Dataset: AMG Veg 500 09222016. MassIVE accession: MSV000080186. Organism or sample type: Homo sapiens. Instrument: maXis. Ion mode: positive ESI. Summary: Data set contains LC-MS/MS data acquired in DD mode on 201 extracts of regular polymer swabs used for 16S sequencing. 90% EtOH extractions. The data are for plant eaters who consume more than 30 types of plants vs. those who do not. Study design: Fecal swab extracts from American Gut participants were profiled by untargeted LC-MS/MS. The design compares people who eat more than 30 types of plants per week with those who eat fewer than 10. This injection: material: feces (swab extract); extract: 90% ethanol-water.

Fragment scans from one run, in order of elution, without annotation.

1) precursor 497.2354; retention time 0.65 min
78.033 3
81.035 2
96.044 2
106.028 9
124.039 32
250.068 2
373.102 13
437.234 20
438.241 3
495.241 100
497.235 93

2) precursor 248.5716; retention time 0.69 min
78.033 7
80.047 2
96.045 3
106.029 16
107.031 3
124.039 100
125.042 5
129.057 5
136.097 2
142.038 2
149.061 3
150.052 2
151.024 2
156.084 3
172.106 2
200.107 4
223.027 2
230.074 4

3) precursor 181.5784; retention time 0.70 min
75.961 28
95.975 18
104.033 19
111.972 29
113.037 33
113.964 45
122.042 100
129.100 25
129.977 21
136.075 41
141.956 25
145.059 18
159.093 21
159.966 52
161.028 24
170.069 32
177.022 40
177.977 21

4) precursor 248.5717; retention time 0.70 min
78.036 6
80.050 6
86.094 4
97.048 2
106.028 21
107.034 3
121.037 2
124.040 100
125.046 3
142.019 2
143.113 2
144.078 3
156.081 3
160.080 3
193.994 2
229.038 2
237.107 2
238.047 2

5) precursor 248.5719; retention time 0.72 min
80.050 4
84.084 3
96.044 2
106.028 19
124.039 100
125.043 8
129.073 2
200.013 2
208.827 3
221.072 3
230.088 2

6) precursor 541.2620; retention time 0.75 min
105.041 1
124.040 1
152.069 1
187.066 1
220.008 1
256.097 1
273.979 1
339.892 1
357.909 1
365.270 1
375.197 1
481.263 12
485.800 1
538.391 1
539.268 41
541.261 100

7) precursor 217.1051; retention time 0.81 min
87.048 13
93.059 9
111.042 11
120.052 8
127.076 8
143.032 10
145.074 10
146.960 10
147.146 6
151.939 8
162.049 7
171.068 6
173.085 21
179.071 10
179.931 7
195.057 8
213.983 14
217.104 100

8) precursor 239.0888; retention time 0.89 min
81.068 9
84.083 7
89.053 7
97.098 9
120.988 9
124.113 11
133.082 8
134.058 7
144.085 10
152.999 7
166.007 14
186.933 8
191.056 8
203.935 7
214.920 9
216.033 20
220.164 8
239.089 100

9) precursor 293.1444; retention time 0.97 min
84.087 5
136.081 4
145.016 7
163.028 16
174.069 9
177.023 11
207.057 21
226.050 5
233.072 8
234.018 6
241.042 7
249.095 5
251.083 11
269.032 8
271.130 9
272.137 5
277.096 16
293.145 100

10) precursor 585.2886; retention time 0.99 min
122.071 2
399.047 2
525.285 16
539.267 3
583.295 95
585.288 100

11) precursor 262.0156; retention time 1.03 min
84.960 12
91.053 19
96.081 16
103.054 14
152.987 11
162.075 15
192.993 100
195.004 14
198.082 9
202.111 8
209.105 16
211.006 27
220.891 13
220.988 11
232.158 17
235.004 6
236.941 11
237.956 15

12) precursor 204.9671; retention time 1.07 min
112.087 100
132.962 74
146.060 92
177.979 87
178.121 54
181.950 72
186.073 28

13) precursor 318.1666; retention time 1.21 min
84.082 8
89.061 11
102.053 8
108.082 8
129.053 8
136.076 9
172.124 14
175.060 9
179.155 11
184.109 10
188.075 8
220.965 8
226.112 9
231.109 8
274.148 10
290.682 12
304.056 8
318.164 100

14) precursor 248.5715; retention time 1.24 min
78.034 4
106.027 36
124.039 100
124.109 2
125.040 11
146.026 6
156.134 5
184.921 4
187.069 6
202.117 9
206.128 5
216.024 6
221.062 4
236.206 3
245.102 9

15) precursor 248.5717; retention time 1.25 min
80.039 5
106.029 38
107.029 3
107.046 4
124.039 100
125.043 6
126.048 4
150.052 5
159.086 4
166.909 3
178.119 5
181.993 2
185.067 4
203.974 4
206.134 4
206.920 4

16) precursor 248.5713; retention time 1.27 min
78.033 20
84.957 7
96.045 7
106.029 17
107.032 7
124.038 100
125.043 10
131.086 5
131.969 7
175.094 6
179.125 5
180.908 10
186.937 6
194.155 6
206.139 7
211.034 5
214.938 5

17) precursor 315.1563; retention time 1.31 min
89.062 5
116.065 5
124.995 6
145.016 8
161.063 5
163.031 7
177.113 10
182.070 6
188.099 6
198.070 6
207.056 17
234.075 6
244.824 6
251.081 5
254.140 5
272.919 5
294.921 6
315.158 100

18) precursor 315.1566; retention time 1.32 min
86.097 11
132.098 8
163.029 10
169.964 8
189.044 8
196.087 10
204.082 6
207.055 14
225.066 6
227.105 6
263.904 6
276.095 6
277.098 27
279.103 6
291.900 6
293.137 5
305.161 7
315.157 100

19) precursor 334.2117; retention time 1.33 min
78.032 7
98.060 7
121.065 8
124.040 96
125.047 10
139.041 7
140.036 8
152.069 100
153.077 8
160.134 8
163.020 9
177.037 7
198.055 9
205.091 11
216.090 10
233.110 10
271.909 7
332.219 9

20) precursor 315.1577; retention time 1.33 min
86.094 6
89.060 36
111.072 6
132.101 9
133.090 7
143.072 5
157.132 6
165.070 7
166.090 7
207.053 21
210.112 6
225.067 6
245.013 6
251.083 18
277.096 9
294.143 6
297.133 6
315.156 100

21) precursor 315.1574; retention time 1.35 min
120.080 10
123.043 6
132.100 10
137.079 7
175.067 6
203.071 7
205.095 7
207.057 6
208.044 7
243.044 7
251.077 8
276.056 6
284.139 6
285.108 6
299.371 7
312.920 6
313.197 6
315.159 100

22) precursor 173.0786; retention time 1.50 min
85.949 17
101.116 12
127.086 13
130.964 10
133.068 17
136.074 18
145.079 16
150.073 12
160.979 10
173.078 100

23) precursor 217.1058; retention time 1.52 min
83.019 17
84.078 14
100.076 18
129.101 15
142.067 14
143.947 13
147.057 20
158.942 17
171.103 15
174.987 15
176.987 18
186.058 17
191.001 14
199.151 19
206.938 16
213.955 15
217.105 100

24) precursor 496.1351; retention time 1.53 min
84.960 6
97.063 9
99.046 6
106.031 26
124.038 100
125.045 6
137.061 6
138.056 6
229.064 7
279.145 9
348.106 6
356.962 6
373.104 79
374.105 21
399.124 6
437.792 7
493.277 8
496.137 56

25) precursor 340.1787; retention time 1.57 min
89.061 4
102.057 4
113.064 4
133.082 4
165.103 4
178.115 4
179.003 9
186.930 4
205.135 6
212.127 5
215.098 4
231.171 4
237.069 5
249.124 4
282.095 4
325.072 4
338.169 10
340.178 100

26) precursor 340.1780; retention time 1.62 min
91.063 3
137.059 3
150.045 3
163.013 4
168.080 3
169.070 4
197.081 5
200.093 4
207.061 4
217.174 3
226.063 3
251.873 3
270.113 3
284.951 3
329.690 4
332.054 5
338.170 3
340.179 100

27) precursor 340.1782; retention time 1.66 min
81.065 4
89.059 8
90.062 4
102.067 6
111.076 5
128.993 4
133.085 12
163.024 4
193.062 4
214.072 5
227.115 7
240.178 5
251.090 5
271.120 5
295.184 4
318.815 4
338.167 4
340.177 100

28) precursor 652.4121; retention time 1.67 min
89.059 44
131.071 8
133.087 100
134.090 6
177.110 23
220.127 5
221.138 11
251.165 7
265.163 12
361.809 6
397.238 6
462.563 6
485.295 12
617.396 6
618.163 5
635.382 55
636.395 16
652.415 77

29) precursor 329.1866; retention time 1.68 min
89.064 50
121.098 14
131.087 15
133.087 100
134.085 15
144.078 80
153.002 15
166.092 17
169.123 14
177.110 38
183.152 18
189.090 15
204.943 23
217.950 18
224.071 15
248.104 17
295.189 21
327.140 24

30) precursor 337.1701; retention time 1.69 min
87.043 10
89.059 15
93.957 6
115.080 6
133.081 13
136.075 11
144.077 11
174.074 8
175.092 7
188.103 6
196.084 5
199.126 6
216.941 7
218.102 8
251.089 7
315.154 9
327.135 6
337.170 100

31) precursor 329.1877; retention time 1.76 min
89.059 100
90.059 7
95.083 7
133.086 43
144.078 19
166.087 15
169.063 7
173.075 8
177.114 13
178.117 11
193.065 6
221.142 10
227.200 6
263.904 23
268.070 7
283.174 10
313.114 8
327.141 9

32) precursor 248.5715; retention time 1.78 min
78.031 9
83.061 4
106.029 46
124.040 100
132.084 4

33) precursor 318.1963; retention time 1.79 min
80.055 36
85.053 11
89.058 83
90.063 31
102.066 19
110.974 15
124.082 23
133.085 100
134.091 15
142.088 13
151.097 12
177.112 23
211.031 13
225.163 14
228.910 14
236.077 11
267.080 11
316.115 14

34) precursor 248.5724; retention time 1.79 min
78.036 11
106.026 19
124.039 100
125.035 5
126.052 4
132.082 3
140.037 4
218.089 4

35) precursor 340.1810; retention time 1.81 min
89.059 5
90.065 3
105.031 4
130.063 5
144.076 4
177.114 3
219.053 3
223.110 3
228.089 3
239.146 6
253.889 3
256.049 3
269.090 3
315.929 3
316.028 4
331.218 4
338.176 3
340.178 100

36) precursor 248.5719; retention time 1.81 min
78.033 7
80.051 16
81.040 12
84.964 12
106.030 36
107.034 6
110.037 11
124.038 100
125.044 10
155.970 9
163.066 11
164.956 11
180.986 10
209.076 12
216.001 5
239.929 10

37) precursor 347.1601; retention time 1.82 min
89.060 20
131.069 15
134.092 22
158.993 17
162.973 15
179.006 25
181.085 18
201.952 13
204.060 16
205.070 15
219.999 13
249.043 30
261.905 15
310.743 16
317.044 17
331.174 20
345.042 13
347.164 100

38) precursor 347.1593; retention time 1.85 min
89.058 14
116.069 14
120.079 27
120.941 24
131.072 18
133.084 13
139.041 14
155.096 18
160.047 24
204.071 33
213.251 21
234.053 19
236.092 18
292.148 15
295.942 14
319.863 15
329.156 14
347.160 100

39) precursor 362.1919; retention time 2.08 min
89.059 6
120.080 3
133.087 10
144.079 6
188.101 4
206.064 3
221.142 4
237.098 3
245.126 3
283.166 3
284.982 5
316.055 3
325.189 3
330.713 3
334.111 3
359.682 4
360.193 5
362.190 100

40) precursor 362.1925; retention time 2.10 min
89.058 11
102.070 3
133.068 3
134.040 3
144.076 11
155.067 3
157.082 4
159.084 3
166.094 4
177.110 9
178.119 6
211.113 4
214.155 3
233.097 4
287.032 5
287.146 3
337.833 5
362.193 100

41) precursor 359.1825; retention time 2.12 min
87.042 9
89.061 16
133.087 19
144.077 5
154.070 4
163.030 6
166.081 5
174.078 5
177.112 8
188.104 5
207.053 6
233.068 9
233.174 5
240.113 5
251.078 9
278.102 5
278.130 5
359.185 100

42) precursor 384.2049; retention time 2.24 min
86.095 1
87.045 2
89.059 8
90.062 2
133.085 10
144.077 5
166.089 4
177.112 4
188.101 2
210.113 2
221.137 1
255.153 1
277.090 1
283.160 1
381.700 8
382.175 2
382.200 2
384.205 100

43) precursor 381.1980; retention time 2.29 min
86.099 17
87.048 16
89.058 42
131.069 20
133.087 64
146.093 15
151.066 21
155.096 17
166.090 15
177.113 28
182.056 15
186.168 14
191.117 16
218.094 24
239.107 14
278.095 17
347.139 15
381.193 100

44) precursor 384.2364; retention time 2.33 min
80.055 28
87.043 9
89.058 100
102.067 31
106.029 6
107.069 6
110.073 6
122.090 6
124.080 19
131.079 6
133.087 68
134.085 9
136.075 8
155.101 9
177.111 29
182.053 6
221.136 8
382.242 8

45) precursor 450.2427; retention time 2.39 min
89.060 31
107.071 3
119.083 2
131.072 3
133.086 10
134.091 2
144.078 8
166.089 3
177.114 8
188.105 4
196.081 2
229.150 2
385.170 2
447.236 7
447.737 5
448.238 6
448.740 4
450.245 100

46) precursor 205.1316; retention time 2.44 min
86.098 16
120.073 12
147.045 15
148.056 16
173.038 16
187.154 10
188.073 8
203.041 5
205.130 100

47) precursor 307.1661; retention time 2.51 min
86.094 20
106.033 15
108.047 18
122.063 59
123.065 21
127.872 18
138.091 17
174.126 19
180.099 31
202.128 19
230.118 23
244.227 29
260.198 15
272.134 21
276.079 15
289.152 100
290.157 17
307.163 25

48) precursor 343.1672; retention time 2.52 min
130.066 12
133.100 7
139.114 6
146.979 6
150.103 6
194.068 6
219.143 6
234.041 6
261.186 7
262.083 6
265.050 6
271.174 6
307.191 10
326.158 6
327.088 7
341.134 6
341.161 16
343.166 100

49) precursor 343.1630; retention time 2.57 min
97.067 6
101.061 6
123.067 5
131.127 6
147.042 12
181.062 11
183.054 6
189.090 5
206.079 11
208.985 6
241.104 6
252.086 6
315.160 5
325.167 8
327.093 9
341.154 27
341.200 9
343.165 100

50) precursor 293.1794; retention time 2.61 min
98.060 11
101.104 11
107.048 22
119.052 11
131.127 35
145.050 12
152.064 15
165.071 16
174.093 11
178.076 16
194.064 14
223.074 19
235.050 12
251.069 16
255.103 20
264.160 26
278.118 23
293.179 100

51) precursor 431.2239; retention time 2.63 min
80.055 8
86.094 11
87.044 9
133.065 13
146.096 9
150.107 10
189.169 9
207.110 9
227.177 8
246.079 8
267.139 8
281.049 9
301.198 11
306.129 9
318.184 8
341.083 8
429.215 15
431.223 100

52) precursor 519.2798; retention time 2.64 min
89.059 20
90.062 3
95.086 3
133.087 14
166.089 3
177.112 5
199.091 3
199.123 4
254.138 3
283.189 3
395.130 3
396.326 29
397.334 11
398.333 4
418.306 4
516.276 60
517.286 28
519.277 100

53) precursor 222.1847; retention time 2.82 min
91.053 3
97.097 2
118.948 4
123.069 3
134.074 3
157.000 2
157.073 2
159.967 4
161.134 4
163.115 3
164.116 2
166.014 4
166.125 12
177.128 3
178.122 2
206.146 2
218.134 3
222.185 100

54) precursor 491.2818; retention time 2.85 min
89.058 5
102.054 5
106.026 4
109.101 3
115.056 4
119.083 5
126.091 4
145.096 3
209.130 3
269.225 3
313.161 3
354.097 4
388.286 6
437.299 3
488.346 5
489.272 4
489.326 4
491.281 100

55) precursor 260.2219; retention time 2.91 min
86.061 4
89.063 4
113.055 4
147.008 4
148.109 7
159.123 6
168.056 7
168.076 6
171.040 9
185.825 3
189.165 5
191.034 9
199.027 4
213.072 4
213.161 4
214.216 10
248.113 5
260.224 100

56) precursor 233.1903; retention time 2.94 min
116.058 16
118.085 8
161.097 7
175.109 6
185.149 8
187.185 8
214.184 5
233.189 100

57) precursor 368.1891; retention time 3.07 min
86.005 16
107.082 10
116.069 9
119.084 8
132.011 18
145.100 8
149.040 8
173.098 7
187.140 8
192.031 6
262.166 6
271.833 6
308.166 14
309.167 13
322.185 9
366.219 9
366.239 8
368.189 100

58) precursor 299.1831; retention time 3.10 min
104.061 13
109.029 13
112.076 67
115.057 23
117.075 20
124.107 15
131.086 20
140.066 24
141.073 14
149.063 15
169.068 53
172.119 14
197.063 26
215.064 21
239.158 19
277.053 16
295.101 15
299.184 100

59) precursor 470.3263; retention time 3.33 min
89.058 5
119.074 3
129.074 2
137.049 2
145.100 3
158.091 2
173.128 3
231.171 2
336.231 4
405.179 2
423.164 2
423.312 10
424.319 5
452.317 72
453.320 17
454.321 5
468.222 4
470.326 100

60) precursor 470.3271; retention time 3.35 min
81.069 4
84.081 2
119.071 3
128.058 2
146.098 2
161.132 2
188.109 3
336.230 5
378.277 2
405.161 2
423.314 14
424.314 5
425.317 2
452.318 75
453.319 24
467.225 4
468.237 2
470.326 100

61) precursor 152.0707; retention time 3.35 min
124.040 100
124.180 12
125.972 4
132.405 4
152.070 48

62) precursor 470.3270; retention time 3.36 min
93.068 4
121.101 3
146.086 5
160.114 5
172.108 5
175.089 4
265.177 3
336.228 6
405.161 4
423.172 3
423.312 16
424.321 6
452.317 87
453.318 31
454.316 5
467.218 10
468.226 5
470.327 100

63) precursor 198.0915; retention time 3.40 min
79.057 3
109.104 2
111.084 3
127.065 4
154.059 5
155.074 13
156.060 3
168.082 7
170.103 4
179.066 4
179.175 3
180.079 2
183.063 6
184.071 4
196.077 5
198.090 100

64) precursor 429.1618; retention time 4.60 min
108.045 8
123.024 26
136.037 7
165.069 21
183.063 8
185.077 23
196.071 9
249.091 8
250.102 7
264.119 30
265.124 9
266.134 16
294.129 31
320.106 8
321.112 9
338.118 20
427.333 38
429.161 100

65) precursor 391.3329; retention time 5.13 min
84.065 1
123.090 3
124.099 1
137.065 3
150.080 1
160.117 1
168.089 12
169.089 2
181.095 12
182.102 3
195.111 4
253.195 1
298.311 1
319.312 1
320.320 2
320.978 1
348.349 1
391.333 100

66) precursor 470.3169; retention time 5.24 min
83.085 4
85.099 6
89.059 9
95.085 6
109.100 8
133.087 13
144.080 5
166.090 3
177.111 4
239.232 3
283.263 100
284.267 19
333.189 4
377.213 2

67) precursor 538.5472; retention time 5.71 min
89.079 3
133.114 4
177.149 2
283.324 100
284.328 21
311.361 4
521.514 4

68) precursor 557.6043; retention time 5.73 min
75.080 1
81.106 1
121.115 1
121.151 1
144.141 1
162.051 1
188.185 1
275.229 1
301.259 1
319.273 7
499.578 3
500.580 1
513.566 2
554.589 3
555.087 1
555.611 1
556.082 1
557.605 100

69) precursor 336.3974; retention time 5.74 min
150.155 13
151.163 2
152.173 5
194.165 7
195.172 11
224.224 98
225.227 6
336.398 100

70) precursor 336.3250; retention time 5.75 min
150.123 11
152.140 3
194.123 6
195.130 12
224.176 86
225.180 9
336.325 100

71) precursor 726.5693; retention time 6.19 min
89.059 9
143.106 28
161.132 5
171.137 38
172.141 8
177.109 9
199.166 5
227.199 27
255.229 14
283.261 5
311.294 100
312.296 17
313.303 4
429.375 7
489.395 4
681.517 10
723.454 14
726.573 90

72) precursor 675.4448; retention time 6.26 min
171.138 100
172.142 4
227.201 93
228.205 8
673.452 39
675.448 28

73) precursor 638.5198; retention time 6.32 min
81.069 4
89.061 2
133.087 5
227.198 2
311.294 100
312.298 17
327.199 2
593.454 7
594.463 3
638.519 91

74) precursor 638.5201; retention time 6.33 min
83.088 2
89.059 8
95.084 4
133.087 3
171.136 5
199.169 22
227.199 3
311.294 100
312.298 22
593.466 8
594.464 8
638.521 98
